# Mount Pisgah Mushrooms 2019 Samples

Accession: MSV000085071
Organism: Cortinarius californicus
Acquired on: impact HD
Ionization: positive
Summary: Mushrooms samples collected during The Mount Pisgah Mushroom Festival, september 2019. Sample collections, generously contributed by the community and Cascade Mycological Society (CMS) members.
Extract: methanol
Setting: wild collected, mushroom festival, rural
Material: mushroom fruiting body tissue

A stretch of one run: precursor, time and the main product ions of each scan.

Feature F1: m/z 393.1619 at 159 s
1. 84.015: 25
2. 88.010: 7
3. 102.028: 2
4. 120.055: 2
5. 120.970: 9
6. 127.087: 4
7. 130.026: 100
8. 131.029: 6
9. 136.038: 11
10. 137.998: 15
11. 153.044: 3
12. 154.028: 18
13. 159.063: 5
14. 171.056: 8
15. 186.003: 2
16. 199.053: 5
17. 200.038: 9
18. 217.065: 28
19. 218.068: 3
20. 262.153: 62
21. 263.155: 10
22. 267.052: 5

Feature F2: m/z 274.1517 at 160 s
1. 68.017: 11
2. 70.034: 6
3. 84.015: 36
4. 84.051: 12
5. 96.016: 12
6. 102.027: 11
7. 110.044: 10
8. 114.029: 100
9. 115.031: 7
10. 116.044: 7
11. 120.056: 16
12. 124.069: 5
13. 129.079: 8
14. 130.027: 5
15. 130.062: 10
16. 142.027: 25
17. 142.063: 6
18. 158.060: 15
19. 160.039: 28
20. 162.056: 10
21. 259.131: 6
22. 272.136: 9

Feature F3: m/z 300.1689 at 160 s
1. 134.036: 9
2. 144.079: 19
3. 146.038: 8
4. 148.053: 13
5. 164.050: 12
6. 174.108: 13
7. 176.051: 9
8. 192.120: 6
9. 194.063: 31
10. 202.105: 12
11. 204.121: 20
12. 212.075: 58
13. 213.078: 5
14. 220.117: 17
15. 222.132: 28
16. 232.118: 12
17. 240.144: 35
18. 250.129: 49
19. 268.141: 100
20. 269.145: 12
21. 272.172: 7
22. 274.151: 7

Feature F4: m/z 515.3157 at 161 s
1. 72.049: 23
2. 86.067: 50
3. 116.045: 16
4. 129.078: 35
5. 143.095: 67
6. 157.076: 32
7. 171.093: 100
8. 171.129: 25
9. 173.108: 17
10. 175.088: 25
11. 185.145: 11
12. 199.126: 29
13. 201.106: 13
14. 215.122: 10
15. 228.118: 13
16. 232.113: 13
17. 270.168: 25
18. 282.169: 34
19. 284.184: 14
20. 300.180: 22
21. 341.209: 38
22. 345.204: 15

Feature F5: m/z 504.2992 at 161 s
1. 86.067: 88
2. 102.027: 16
3. 110.045: 17
4. 116.045: 14
5. 120.055: 23
6. 129.079: 24
7. 132.078: 26
8. 136.052: 18
9. 143.095: 16
10. 159.056: 26
11. 171.093: 23
12. 187.125: 36
13. 197.111: 49
14. 199.162: 19
15. 201.106: 17
16. 215.122: 82
17. 230.123: 17
18. 231.083: 13
19. 243.119: 100
20. 272.150: 21
21. 323.046: 18
22. 324.171: 13

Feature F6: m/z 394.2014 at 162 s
1. 84.015: 4
2. 120.055: 3
3. 127.087: 4
4. 130.026: 12
5. 136.038: 22
6. 137.998: 2
7. 154.028: 2
8. 217.065: 3
9. 262.153: 100
10. 263.156: 17
11. 394.202: 4

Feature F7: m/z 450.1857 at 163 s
1. 84.015: 8
2. 86.067: 7
3. 99.028: 33
4. 120.055: 10
5. 127.026: 12
6. 130.026: 70
7. 131.024: 10
8. 145.038: 100
9. 153.044: 22
10. 175.059: 7
11. 176.071: 11
12. 177.013: 79
13. 177.998: 21
14. 181.041: 18
15. 195.025: 23
16. 199.053: 46
17. 211.055: 7
18. 231.028: 9
19. 256.079: 11
20. 274.091: 7
21. 288.053: 12
22. 306.064: 9

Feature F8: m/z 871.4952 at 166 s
1. 86.068: 23
2. 169.077: 20
3. 171.092: 26
4. 243.118: 20
5. 253.164: 19
6. 288.144: 86
7. 297.025: 31
8. 327.193: 28
9. 337.142: 23
10. 341.209: 75
11. 375.181: 24
12. 412.286: 21
13. 437.187: 30
14. 440.282: 24
15. 471.252: 20
16. 566.330: 24
17. 584.339: 81
18. 585.341: 28
19. 588.298: 36
20. 868.406: 25
21. 869.409: 26
22. 871.494: 100

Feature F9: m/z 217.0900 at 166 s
1. 83.020: 41
2. 91.025: 7
3. 93.042: 5
4. 95.058: 6
5. 99.016: 10
6. 101.032: 15
7. 105.043: 8
8. 111.018: 46
9. 113.034: 22
10. 118.039: 11
11. 119.058: 6
12. 127.051: 20
13. 129.042: 4
14. 137.035: 7
15. 137.072: 5
16. 155.048: 100
17. 157.080: 5
18. 161.075: 4
19. 173.061: 40
20. 189.035: 8
21. 202.106: 4
22. 217.090: 7

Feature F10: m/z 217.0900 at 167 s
1. 83.019: 46
2. 93.042: 4
3. 95.057: 4
4. 99.017: 12
5. 101.032: 22
6. 103.027: 4
7. 105.042: 4
8. 111.018: 69
9. 112.022: 4
10. 113.033: 25
11. 117.043: 5
12. 118.039: 12
13. 119.061: 5
14. 127.051: 19
15. 129.042: 5
16. 131.063: 5
17. 137.036: 6
18. 155.048: 100
19. 156.054: 7
20. 173.061: 42
21. 189.035: 13
22. 217.088: 8

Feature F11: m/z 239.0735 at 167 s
1. 70.033: 12
2. 94.014: 13
3. 100.048: 78
4. 103.027: 16
5. 105.042: 11
6. 110.045: 14
7. 112.024: 28
8. 117.033: 10
9. 120.056: 54
10. 125.082: 15
11. 128.011: 7
12. 128.045: 100
13. 130.041: 7
14. 132.021: 7
15. 132.056: 18
16. 159.068: 9
17. 167.052: 8
18. 170.037: 16
19. 191.039: 8
20. 228.135: 12
21. 237.147: 14
22. 239.073: 79

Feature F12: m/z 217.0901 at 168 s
1. 83.019: 51
2. 88.994: 2
3. 91.026: 2
4. 95.059: 2
5. 99.017: 8
6. 101.032: 25
7. 105.044: 3
8. 111.018: 73
9. 112.021: 3
10. 113.034: 23
11. 119.059: 3
12. 120.054: 4
13. 127.050: 21
14. 129.030: 6
15. 137.035: 7
16. 155.048: 100
17. 156.051: 6
18. 161.075: 4
19. 173.061: 46
20. 174.066: 4
21. 189.035: 6
22. 217.090: 10

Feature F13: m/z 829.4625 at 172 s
1. 159.095: 4
2. 161.075: 16
3. 161.111: 2
4. 175.092: 15
5. 175.128: 5
6. 176.095: 2
7. 177.107: 18
8. 178.111: 3
9. 189.145: 7
10. 199.130: 5
11. 205.141: 16
12. 206.144: 3
13. 217.142: 70
14. 218.145: 11
15. 235.154: 100
16. 236.157: 17
17. 253.165: 84
18. 254.169: 15
19. 412.204: 2
20. 415.227: 12
21. 416.230: 4

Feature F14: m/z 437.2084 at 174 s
1. 84.014: 1
2. 86.067: 2
3. 110.044: 1
4. 120.055: 3
5. 129.079: 1
6. 130.025: 11
7. 133.026: 2
8. 136.053: 2
9. 145.079: 1
10. 148.053: 3
11. 154.028: 2
12. 159.055: 1
13. 161.076: 1
14. 172.040: 2
15. 183.130: 2
16. 213.070: 1
17. 272.140: 1
18. 275.149: 6
19. 276.148: 1
20. 291.115: 1
21. 309.125: 1
22. 437.209: 100

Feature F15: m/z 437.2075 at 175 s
1. 84.014: 8
2. 86.067: 15
3. 110.045: 7
4. 116.045: 8
5. 120.055: 15
6. 129.078: 9
7. 130.026: 100
8. 131.028: 8
9. 136.051: 12
10. 143.095: 7
11. 148.053: 21
12. 154.028: 11
13. 159.055: 11
14. 172.040: 14
15. 183.129: 18
16. 199.163: 13
17. 211.127: 11
18. 215.123: 10
19. 227.159: 7
20. 241.068: 7
21. 259.081: 8
22. 437.211: 54

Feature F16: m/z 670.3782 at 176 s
1. 86.067: 55
2. 129.078: 32
3. 136.052: 24
4. 155.060: 77
5. 169.113: 59
6. 183.130: 26
7. 185.146: 26
8. 197.110: 58
9. 199.162: 26
10. 213.108: 35
11. 213.142: 26
12. 215.124: 34
13. 226.141: 46
14. 229.139: 26
15. 233.098: 41
16. 254.135: 67
17. 330.156: 90
18. 387.180: 100
19. 388.184: 23
20. 500.268: 30
21. 667.341: 24
22. 670.376: 82

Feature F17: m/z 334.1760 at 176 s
1. 120.056: 18
2. 138.104: 16
3. 139.089: 7
4. 154.138: 6
5. 156.116: 9
6. 180.118: 10
7. 182.135: 42
8. 198.131: 39
9. 202.054: 6
10. 210.132: 22
11. 228.144: 7
12. 240.145: 13
13. 256.140: 59
14. 257.144: 6
15. 258.156: 21
16. 272.151: 10
17. 274.152: 66
18. 275.155: 9
19. 290.163: 15
20. 316.164: 100
21. 317.167: 13
22. 334.177: 7

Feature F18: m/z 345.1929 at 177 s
1. 67.022: 2
2. 70.033: 4
3. 85.036: 3
4. 86.067: 4
5. 109.075: 20
6. 132.042: 2
7. 141.104: 100
8. 142.108: 9
9. 160.065: 2
10. 164.086: 2
11. 196.152: 6
12. 205.064: 11
13. 217.065: 2
14. 229.103: 12
15. 312.182: 3
16. 313.166: 7
17. 345.193: 10

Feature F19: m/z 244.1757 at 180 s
1. 70.034: 2
2. 72.049: 7
3. 82.034: 4
4. 84.051: 100
5. 85.054: 4
6. 86.068: 5
7. 102.064: 58
8. 103.067: 3
9. 128.047: 2
10. 130.062: 37
11. 159.062: 3
12. 198.167: 6
13. 242.067: 4

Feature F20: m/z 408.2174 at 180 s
1. 109.075: 11
2. 120.056: 3
3. 136.042: 2
4. 141.104: 100
5. 142.108: 11
6. 244.141: 8
7. 276.169: 94
8. 277.172: 15
9. 408.218: 11

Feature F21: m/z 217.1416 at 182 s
1. 105.043: 17
2. 119.060: 9
3. 121.040: 15
4. 131.061: 6
5. 133.077: 16
6. 135.057: 5
7. 142.054: 6
8. 143.062: 6
9. 145.042: 9
10. 145.078: 7
11. 146.050: 26
12. 147.057: 19
13. 157.079: 6
14. 159.059: 14
15. 159.095: 5
16. 160.067: 14
17. 161.075: 100
18. 162.079: 8
19. 173.076: 6
20. 174.083: 5
21. 175.092: 28
22. 217.142: 7

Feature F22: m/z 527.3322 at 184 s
1. 86.067: 14
2. 110.045: 6
3. 116.045: 6
4. 129.078: 7
5. 132.078: 6
6. 143.095: 5
7. 144.043: 10
8. 162.055: 17
9. 169.113: 6
10. 183.130: 11
11. 197.110: 7
12. 201.107: 6
13. 211.127: 8
14. 229.138: 6
15. 275.149: 100
16. 276.152: 19
17. 302.139: 6
18. 353.058: 8
19. 377.057: 8
20. 419.069: 11
21. 496.119: 6
22. 525.267: 7

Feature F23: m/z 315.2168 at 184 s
1. 72.049: 63
2. 84.051: 100
3. 85.054: 4
4. 86.068: 5
5. 93.042: 4
6. 102.027: 19
7. 110.043: 5
8. 120.054: 4
9. 155.095: 4
10. 159.063: 4
11. 161.075: 6
12. 163.091: 4
13. 175.128: 5
14. 198.167: 98
15. 199.171: 9
16. 201.105: 29
17. 239.055: 12
18. 253.072: 4
19. 257.068: 7
20. 259.044: 4
21. 299.079: 7
22. 300.184: 8

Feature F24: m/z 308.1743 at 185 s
1. 86.067: 2
2. 103.028: 3
3. 107.022: 4
4. 110.045: 3
5. 119.022: 3
6. 120.056: 11
7. 121.041: 4
8. 123.019: 7
9. 131.024: 3
10. 131.061: 2
11. 134.072: 3
12. 146.038: 10
13. 147.021: 4
14. 148.053: 100
15. 149.056: 7
16. 165.033: 7
17. 166.067: 3
18. 194.062: 8
19. 262.165: 4
20. 306.156: 3
21. 306.195: 4
22. 308.175: 5

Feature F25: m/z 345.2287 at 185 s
1. 70.033: 6
2. 84.051: 5
3. 86.068: 36
4. 98.068: 36
5. 120.056: 6
6. 129.042: 7
7. 130.040: 6
8. 144.058: 7
9. 157.040: 12
10. 159.063: 11
11. 175.052: 16
12. 187.067: 14
13. 212.183: 43
14. 230.121: 7
15. 231.119: 10
16. 243.050: 10
17. 271.048: 26
18. 286.178: 5
19. 299.043: 50
20. 300.046: 9
21. 327.040: 100
22. 328.043: 18

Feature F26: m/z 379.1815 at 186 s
1. 69.038: 10
2. 84.014: 17
3. 111.091: 15
4. 120.056: 13
5. 122.002: 7
6. 130.025: 19
7. 136.053: 23
8. 142.008: 10
9. 143.065: 14
10. 148.053: 14
11. 159.062: 16
12. 161.078: 100
13. 162.082: 9
14. 171.056: 13
15. 187.096: 6
16. 188.018: 8
17. 215.093: 14
18. 217.065: 7
19. 232.121: 11
20. 233.106: 22
21. 249.039: 10
22. 379.184: 6

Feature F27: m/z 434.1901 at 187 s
1. 75.991: 10
2. 84.015: 4
3. 99.053: 5
4. 109.075: 5
5. 115.991: 5
6. 127.087: 18
7. 129.042: 4
8. 130.026: 5
9. 142.009: 4
10. 143.988: 5
11. 159.062: 100
12. 160.065: 10
13. 161.059: 5
14. 162.001: 23
15. 179.029: 21
16. 184.096: 4
17. 187.035: 2
18. 202.108: 14
19. 233.044: 8
20. 287.130: 21
21. 288.133: 4
22. 359.155: 8

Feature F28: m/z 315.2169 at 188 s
1. 86.067: 61
2. 98.068: 52
3. 99.027: 32
4. 121.039: 6
5. 127.026: 7
6. 133.078: 7
7. 135.057: 7
8. 145.038: 100
9. 145.079: 6
10. 159.095: 7
11. 161.075: 16
12. 175.092: 9
13. 175.128: 8
14. 177.107: 9
15. 201.105: 19
16. 212.184: 60
17. 213.188: 6
18. 217.141: 8
19. 254.103: 6
20. 267.100: 8
21. 271.047: 12
22. 275.149: 6

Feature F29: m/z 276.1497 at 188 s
1. 86.067: 7
2. 88.010: 100
3. 91.025: 4
4. 102.027: 4
5. 103.028: 4
6. 105.042: 4
7. 116.027: 6
8. 120.055: 35
9. 132.056: 5
10. 136.037: 14
11. 162.038: 12
12. 165.047: 10
13. 168.154: 24
14. 170.073: 4
15. 177.047: 6
16. 182.133: 6
17. 191.066: 5
18. 214.163: 13
19. 228.180: 5
20. 230.103: 4
21. 233.113: 24
22. 276.151: 17

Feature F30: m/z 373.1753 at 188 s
1. 75.991: 2
2. 84.015: 8
3. 104.974: 3
4. 109.075: 5
5. 122.002: 20
6. 127.087: 15
7. 130.025: 6
8. 142.009: 7
9. 159.062: 100
10. 188.018: 8
11. 202.108: 2
12. 234.028: 3
13. 248.116: 3
